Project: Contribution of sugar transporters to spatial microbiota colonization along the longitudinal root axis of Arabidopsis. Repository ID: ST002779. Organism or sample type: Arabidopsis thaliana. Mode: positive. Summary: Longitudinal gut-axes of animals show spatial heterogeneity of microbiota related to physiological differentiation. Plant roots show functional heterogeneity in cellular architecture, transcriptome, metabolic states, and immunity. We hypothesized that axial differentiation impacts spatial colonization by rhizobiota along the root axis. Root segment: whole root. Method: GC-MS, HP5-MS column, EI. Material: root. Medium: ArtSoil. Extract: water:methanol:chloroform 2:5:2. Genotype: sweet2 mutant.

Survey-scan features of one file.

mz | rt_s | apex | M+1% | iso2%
81.1 | 413 | 9.1e3 | - | -
138.1 | 413 | 8.8e3 | - | -
141.1 | 413 | 8.6e3 | - | -
123.1 | 413 | 7.4e3 | - | -
94.1 | 413 | 6.7e3 | - | -
80.1 | 413 | 6.4e3 | - | -
68.0 | 413 | 5.1e3 | - | -
111.1 | 413 | 5.0e3 | - | -
112.1 | 413 | 4.8e3 | - | -
93.0 | 413 | 4.6e3 | - | -
108.0 | 413 | 4.3e3 | - | -
114.1 | 413 | 3.2e3 | - | -
140.1 | 413 | 3.1e3 | - | -
121.1 | 413 | 2.9e3 | - | -
86.0 | 413 | 2.8e3 | - | -
109.0 | 413 | 2.6e3 | - | -
65.0 | 413 | 2.3e3 | - | -
207.0 | 415 | 6.4e3 | 21 | 19
249.0 | 415 | 3.1e3 | 29 | -
266.9 | 415 | 1.9e3 | - | -
325.1 | 415 | 1.3e4 | 32 | 25
265.0 | 415 | 5.7e3 | 21 | -
190.9 | 415 | 2.9e3 | 21 | -
193.0 | 415 | 2.6e3 | - | -
110.0 | 416 | 1.2e4 | - | -
129.0 | 416 | 8.7e3 | - | -
136.0 | 416 | 3.0e3 | - | -
65.1 | 416 | 2.3e3 | - | -
112.1 | 416 | 5.3e3 | - | -
126.0 | 417 | 1.6e4 | - | -
82.1 | 417 | 1.5e4 | - | -
96.1 | 417 | 1.3e4 | - | -
124.1 | 417 | 1.1e4 | 14 | -
81.1 | 417 | 1.1e4 | - | -
138.1 | 417 | 9.5e3 | - | -
95.1 | 417 | 8.8e3 | - | -
67.0 | 417 | 8.8e3 | - | -
122.1 | 417 | 8.5e3 | - | -
141.1 | 417 | 8.3e3 | - | -
94.0 | 417 | 7.2e3 | - | -
80.0 | 417 | 6.7e3 | - | -
111.1 | 417 | 5.7e3 | - | -
93.0 | 417 | 4.4e3 | - | -
108.0 | 417 | 4.2e3 | - | -
101.0 | 417 | 3.8e3 | - | -
105.0 | 417 | 3.7e3 | - | -
140.1 | 417 | 3.5e3 | - | -
121.1 | 417 | 3.0e3 | - | -
114.1 | 417 | 2.8e3 | - | -
123.1 | 417 | 6.9e3 | - | -
115.0 | 417 | 2.6e3 | - | -
168.0 | 418 | 2.6e3 | - | -
182.0 | 419 | 2.6e3 | - | -
251.0 | 419 | 1.1e4 | - | -
113.0 | 419 | 7.7e3 | - | -
99.0 | 419 | 3.3e3 | - | -
63.0 | 419 | 2.8e3 | - | -
161.0 | 419 | 2.2e3 | - | -
120.0 | 419 | 2.0e3 | - | -
171.0 | 419 | 8.3e3 | 11 | -
68.1 | 419 | 6.8e3 | - | -
212.1 | 419 | 6.2e3 | - | -
156.0 | 419 | 4.8e3 | - | -
109.0 | 419 | 4.5e3 | - | -
112.0 | 419 | 3.1e3 | - | -
100.0 | 419 | 2.6e3 | - | -
195.0 | 419 | 2.5e3 | - | -
210.0 | 420 | 9.0e3 | - | -
143.0 | 420 | 5.1e3 | - | -
114.0 | 420 | 3.8e3 | - | -
252.0 | 420 | 2.8e3 | - | -
213.0 | 420 | 1.9e3 | 15 | -
220.1 | 420 | 4.3e3 | - | -
102.0 | 420 | 2.6e3 | - | -
190.1 | 420 | 6.5e3 | - | -
219.0 | 420 | 3.9e3 | - | -
175.0 | 420 | 2.6e3 | - | -
191.0 | 420 | 2.0e3 | - | -
204.0 | 421 | 2.8e3 | - | -
189.0 | 421 | 2.5e3 | - | -
173.0 | 421 | 2.4e3 | 14 | -
205.0 | 421 | 2.3e3 | - | -
169.0 | 422 | 6.4e3 | 19 | -
125.0 | 422 | 8.9e3 | - | -
95.0 | 422 | 2.9e3 | - | -
225.0 | 423 | 3.3e3 | - | -
221.0 | 423 | 2.2e3 | - | -
150.0 | 424 | 6.9e3 | - | -
136.0 | 424 | 3.3e3 | - | -
151.1 | 424 | 2.5e3 | - | -
121.9 | 424 | 2.2e3 | 16 | -
137.0 | 427 | 2.1e3 | - | -
188.0 | 428 | 1.5e4 | - | -
176.0 | 428 | 1.4e4 | - | -
158.0 | 428 | 1.4e4 | - | -
99.1 | 428 | 1.0e4 | - | -
113.0 | 428 | 7.8e3 | - | -
114.0 | 428 | 7.7e3 | - | -
151.0 | 428 | 7.3e3 | - | -
129.0 | 428 | 5.2e3 | - | -
85.1 | 428 | 1.1e4 | - | -
189.1 | 428 | 8.3e3 | - | -
143.0 | 428 | 5.5e3 | - | -
128.0 | 428 | 2.0e3 | - | -
177.0 | 429 | 4.2e3 | - | -
339.0 | 429 | 2.1e3 | 31 | -
63.7 | 429 | 1.8e3 | - | -
170.0 | 429 | 1.8e3 | - | -
81.0 | 429 | 1.6e4 | 9 | 16
111.0 | 429 | 1.2e4 | - | -
109.0 | 429 | 2.8e3 | - | -
125.0 | 429 | 1.9e3 | - | -
95.0 | 429 | 1.7e3 | - | -
154.1 | 430 | 2.6e3 | - | -
231.0 | 430 | 2.2e3 | 22 | -
216.0 | 430 | 2.0e3 | - | -
113.1 | 430 | 8.3e3 | - | -
84.1 | 430 | 3.7e3 | - | -
112.0 | 430 | 2.9e3 | - | -
98.0 | 430 | 3.2e3 | - | -
145.0 | 432 | 2.3e3 | - | -
102.0 | 432 | 2.1e3 | - | -
101.0 | 432 | 1.4e4 | - | -
129.1 | 432 | 9.7e3 | - | -
116.0 | 432 | 8.9e3 | - | -
173.0 | 432 | 7.4e3 | 16 | -
99.0 | 432 | 5.1e3 | - | -
160.0 | 432 | 4.6e3 | 16 | 8
111.0 | 433 | 3.1e3 | - | -
138.0 | 435 | 2.0e3 | 19 | -
137.0 | 435 | 3.8e3 | - | -
129.0 | 436 | 1.8e3 | - | -
86.1 | 436 | 1.1e4 | - | -
146.1 | 436 | 2.9e3 | - | -
165.0 | 437 | 2.7e3 | - | -
355.1 | 437 | 5.4e3 | - | -
152.0 | 437 | 5.2e3 | 17 | 14
266.9 | 437 | 4.5e3 | - | -
356.0 | 437 | 2.2e3 | - | -
167.0 | 437 | 1.9e3 | - | -
71.1 | 439 | 1.1e4 | - | -
85.1 | 439 | 8.8e3 | - | -
99.1 | 439 | 2.7e3 | - | -
191.0 | 440 | 2.5e3 | 20 | -
201.1 | 442 | 2.0e3 | 22 | -
117.0 | 443 | 9.3e3 | - | -
132.0 | 443 | 4.5e3 | - | -
129.0 | 443 | 3.0e3 | - | -
152.0 | 444 | 1.7e3 | - | -
128.0 | 445 | 4.3e3 | - | -
267.0 | 445 | 3.0e3 | 29 | 22
355.0 | 445 | 2.7e3 | - | -
159.0 | 446 | 3.9e3 | - | -
115.0 | 446 | 3.7e3 | - | -
231.1 | 446 | 2.1e3 | 25 | -
216.1 | 446 | 9.9e3 | 24 | 12
188.1 | 446 | 9.4e3 | 18 | 10
114.0 | 446 | 4.2e3 | - | -
146.0 | 447 | 4.1e3 | - | -
102.0 | 447 | 2.2e3 | - | -
116.0 | 447 | 2.0e3 | - | -
179.0 | 448 | 2.7e3 | - | -
106.0 | 448 | 6.8e3 | - | -
195.1 | 448 | 5.9e3 | 18 | -
82.7 | 448 | 3.4e3 | - | -
136.0 | 448 | 2.3e3 | - | -
104.0 | 448 | 2.1e3 | - | -
178.1 | 448 | 3.7e3 | - | -
150.0 | 448 | 2.4e3 | - | -
89.0 | 450 | 2.9e3 | - | -
189.0 | 451 | 3.0e3 | - | -
70.1 | 451 | 1.1e4 | - | -
207.0 | 451 | 1.4e4 | 19 | 12
249.0 | 451 | 8.4e3 | - | -
191.0 | 451 | 3.8e3 | - | -
193.0 | 451 | 2.0e3 | - | -
205.0 | 451 | 1.7e3 | - | -
265.0 | 451 | 1.3e4 | 30 | 28
86.1 | 451 | 8.6e3 | - | -
250.9 | 451 | 3.2e3 | - | -
249.9 | 451 | 2.5e3 | - | -
285.0 | 451 | 1.8e3 | 15 | -
187.1 | 451 | 5.9e3 | - | -
97.1 | 453 | 5.3e3 | - | -
68.1 | 453 | 3.7e3 | - | -
109.1 | 453 | 3.1e3 | - | -
82.1 | 453 | 2.7e3 | - | -
124.0 | 453 | 2.2e3 | - | -
89.0 | 453 | 3.0e3 | - | -
81.0 | 453 | 1.8e3 | - | -
163.0 | 454 | 1.5e4 | 17 | 19
133.0 | 454 | 1.2e4 | - | -
211.0 | 454 | 9.6e3 | 18 | 9
135.0 | 454 | 6.9e3 | - | -
137.0 | 454 | 2.5e3 | 19 | -
119.0 | 454 | 2.2e3 | - | -
180.9 | 454 | 1.9e3 | - | -
256.0 | 454 | 9.0e3 | 24 | 12
194.9 | 454 | 5.6e3 | 16 | 15
98.1 | 454 | 5.6e3 | - | -
225.0 | 454 | 1.8e3 | - | -
166.0 | 455 | 2.4e3 | - | -
168.0 | 455 | 2.2e3 | - | -
151.0 | 456 | 4.5e3 | - | -
185.0 | 458 | 1.9e3 | - | -
146.1 | 460 | 1.5e4 | - | -
119.1 | 460 | 1.4e4 | 15 | 6
72.1 | 460 | 1.3e4 | - | -
104.0 | 460 | 9.4e3 | - | -
100.0 | 460 | 9.1e3 | - | -
105.1 | 460 | 5.1e3 | - | -
116.0 | 460 | 5.0e3 | - | -
88.0 | 460 | 4.2e3 | - | -
61.0 | 460 | 3.3e3 | - | -
87.0 | 460 | 2.8e3 | - | -
173.0 | 460 | 2.4e3 | - | -
188.0 | 460 | 2.1e3 | - | -
191.1 | 461 | 1.5e4 | 19 | 12
86.0 | 461 | 1.4e4 | - | -
99.1 | 461 | 8.4e3 | - | -
171.0 | 461 | 6.5e3 | - | -
101.0 | 461 | 6.0e3 | - | -
162.0 | 461 | 5.8e3 | - | -
176.1 | 461 | 3.9e3 | - | -
189.0 | 461 | 2.8e3 | - | -
172.0 | 461 | 2.4e3 | - | -
204.0 | 461 | 2.3e3 | - | -
157.0 | 461 | 1.9e3 | - | -
115.0 | 461 | 2.4e3 | - | -
190.0 | 461 | 2.1e3 | - | -
143.0 | 461 | 2.0e3 | - | -
163.0 | 461 | 1.7e3 | - | -
227.0 | 461 | 2.6e3 | 26 | -
237.0 | 461 | 2.3e3 | 22 | 22
253.0 | 461 | 7.9e3 | 21 | 7
225.0 | 461 | 3.1e3 | 19 | -
216.1 | 463 | 4.2e3 | - | -
188.1 | 463 | 4.0e3 | - | -
231.0 | 463 | 1.7e3 | - | -
172.0 | 463 | 2.1e3 | - | -
139.0 | 463 | 1.5e4 | - | -
101.0 | 464 | 2.2e3 | - | -
183.0 | 464 | 2.2e3 | - | -
210.1 | 464 | 3.1e3 | - | -
83.1 | 464 | 1.0e4 | - | -
141.1 | 464 | 8.7e3 | 15 | -
140.1 | 464 | 7.3e3 | - | -
97.1 | 464 | 7.1e3 | - | -
67.0 | 464 | 3.1e3 | - | -
82.0 | 464 | 3.0e3 | - | -
68.0 | 464 | 2.6e3 | - | -
96.0 | 464 | 2.5e3 | - | -
111.0 | 464 | 2.1e3 | - | -
89.0 | 466 | 2.3e3 | - | -
145.0 | 467 | 2.1e3 | - | -
117.0 | 467 | 4.6e3 | - | -
143.0 | 467 | 2.7e3 | 18 | -
201.1 | 467 | 2.3e3 | 22 | -
150.0 | 468 | 2.4e3 | - | -
112.1 | 468 | 1.0e4 | - | -
181.0 | 469 | 7.2e3 | 14 | -
82.0 | 469 | 2.6e3 | - | -
169.1 | 469 | 7.2e3 | 20 | -
233.0 | 470 | 2.0e3 | 23 | -
85.1 | 472 | 9.5e3 | - | -
89.0 | 472 | 2.1e3 | - | -
216.1 | 472 | 2.0e3 | - | -
71.1 | 473 | 1.6e4 | - | -
98.1 | 473 | 5.3e3 | - | -
112.1 | 473 | 4.1e3 | - | -
113.1 | 473 | 3.9e3 | - | -
99.1 | 474 | 4.2e3 | - | -
214.1 | 474 | 2.0e3 | - | -
95.0 | 475 | 2.5e3 | - | -
285.1 | 475 | 1.1e4 | 17 | 6
118.0 | 475 | 5.6e3 | - | -
91.0 | 475 | 5.2e3 | - | -
116.0 | 475 | 4.6e3 | - | -
108.0 | 475 | 3.5e3 | - | -
63.0 | 475 | 3.4e3 | - | -
87.9 | 475 | 2.6e3 | - | -
86.0 | 475 | 2.6e3 | - | -
100.0 | 475 | 2.1e3 | - | -
200.0 | 475 | 1.9e3 | - | -
195.0 | 475 | 1.9e3 | - | -
198.0 | 475 | 1.9e3 | - | -
72.1 | 476 | 9.4e3 | - | -
143.0 | 476 | 3.6e3 | - | -
109.0 | 476 | 2.0e3 | - | -
173.0 | 476 | 2.0e3 | - | -
145.0 | 476 | 2.0e3 | - | -
117.0 | 476 | 1.1e4 | - | -
215.1 | 476 | 8.5e3 | 19 | -
132.0 | 476 | 6.0e3 | - | -
83.0 | 476 | 3.6e3 | - | -
369.1 | 478 | 8.2e3 | 40 | 30
264.9 | 478 | 2.5e3 | - | -
248.9 | 478 | 1.7e3 | - | -
156.0 | 479 | 1.1e4 | 14 | 6
71.1 | 479 | 1.5e4 | - | -
85.1 | 479 | 1.1e4 | - | -
70.1 | 479 | 6.9e3 | - | -
141.1 | 479 | 5.0e3 | - | -
99.0 | 479 | 3.6e3 | - | -
140.1 | 479 | 2.9e3 | - | -
86.0 | 479 | 2.5e3 | - | -
113.1 | 479 | 2.4e3 | - | -
112.1 | 479 | 2.2e3 | - | -
100.0 | 479 | 4.6e3 | - | -
101.0 | 480 | 2.6e3 | - | -
128.0 | 480 | 2.0e3 | - | -
89.0 | 480 | 1.8e3 | - | -
170.0 | 482 | 3.3e3 | - | -
169.0 | 482 | 1.5e4 | - | -
193.1 | 482 | 7.5e3 | 18 | 7
138.9 | 482 | 2.2e3 | - | -
87.0 | 482 | 2.6e3 | - | -
105.0 | 483 | 6.6e3 | - | -
133.0 | 483 | 1.4e4 | - | -
97.0 | 485 | 3.3e3 | - | -
139.0 | 485 | 2.2e3 | - | -
227.1 | 485 | 1.5e4 | 23 | 11
217.0 | 485 | 2.6e3 | - | -
226.1 | 485 | 1.8e3 | - | -
212.0 | 486 | 4.6e3 | - | -
213.0 | 486 | 1.8e3 | 25 | -
211.0 | 486 | 1.5e4 | - | -
255.0 | 486 | 5.7e3 | 20 | 12
270.0 | 486 | 2.6e3 | - | -
111.0 | 487 | 2.3e3 | - | -
180.0 | 489 | 5.4e3 | - | -
322.0 | 489 | 2.0e3 | 24 | -
379.1 | 489 | 3.1e3 | 19 | -
267.0 | 490 | 2.4e3 | 21 | -
370.1 | 490 | 1.0e4 | - | -
207.0 | 490 | 9.2e3 | 21 | 17
265.0 | 490 | 6.8e3 | 26 | -
371.1 | 490 | 5.7e3 | 29 | 11
249.0 | 490 | 5.3e3 | 24 | -
191.0 | 490 | 7.9e3 | 12 | 21
99.0 | 490 | 1.5e4 | - | -
146.1 | 490 | 1.0e4 | - | -
74.0 | 490 | 8.5e3 | - | -
100.0 | 490 | 7.1e3 | - | -
87.0 | 490 | 6.0e3 | - | -
186.1 | 490 | 4.9e3 | 22 | -
132.0 | 490 | 4.8e3 | - | -
204.1 | 490 | 4.2e3 | - | -
157.0 | 490 | 2.8e3 | - | -
64.0 | 490 | 2.7e3 | - | -
155.0 | 490 | 2.6e3 | - | -
114.0 | 490 | 2.6e3 | - | -
101.0 | 490 | 2.1e3 | - | -
150.0 | 490 | 1.9e3 | - | -
135.0 | 491 | 3.3e3 | - | -
174.1 | 492 | 1.0e4 | - | -
209.0 | 492 | 2.1e3 | 17 | 22
96.0 | 492 | 1.9e3 | - | -
112.1 | 493 | 1.8e3 | - | -
221.0 | 493 | 2.5e3 | - | -
144.0 | 495 | 2.0e3 | - | -
248.0 | 496 | 5.6e3 | 21 | 16
106.0 | 496 | 1.0e4 | - | -
103.0 | 497 | 1.2e4 | 15 | -
101.0 | 497 | 9.6e3 | - | -
191.1 | 497 | 7.0e3 | 15 | -
88.0 | 497 | 3.7e3 | - | -
89.0 | 497 | 3.6e3 | - | -
145.0 | 497 | 3.5e3 | - | -
95.0 | 497 | 2.7e3 | - | -
61.0 | 497 | 2.2e3 | - | -
102.0 | 497 | 1.9e3 | - | -
205.0 | 497 | 2.5e3 | 23 | -
100.0 | 497 | 5.6e3 | - | -
136.0 | 499 | 4.8e3 | - | -
98.1 | 499 | 2.9e3 | - | -
112.1 | 499 | 2.8e3 | - | -
193.0 | 499 | 1.7e3 | - | -
228.1 | 499 | 9.4e3 | 20 | 11
194.0 | 499 | 5.2e3 | - | -
137.0 | 499 | 1.9e3 | - | -
336.0 | 500 | 1.2e4 | 17 | 11
242.1 | 500 | 6.3e3 | - | -
241.0 | 500 | 4.7e3 | - | -
227.0 | 500 | 3.1e3 | - | -
225.0 | 500 | 1.8e3 | - | -
211.0 | 500 | 2.6e3 | 15 | -
243.0 | 500 | 1.9e3 | - | -
113.1 | 501 | 5.0e3 | - | -
155.1 | 501 | 2.8e3 | - | -
144.0 | 502 | 2.2e3 | - | -
217.0 | 502 | 4.5e3 | - | -
140.1 | 503 | 2.7e3 | - | -
102.0 | 505 | 2.1e3 | - | -
66.0 | 505 | 1.5e4 | - | -
115.0 | 505 | 1.3e4 | - | -
119.1 | 505 | 1.2e4 | 15 | -
105.1 | 505 | 1.1e4 | - | -
64.1 | 505 | 6.5e3 | - | -
80.0 | 505 | 1.3e4 | - | -
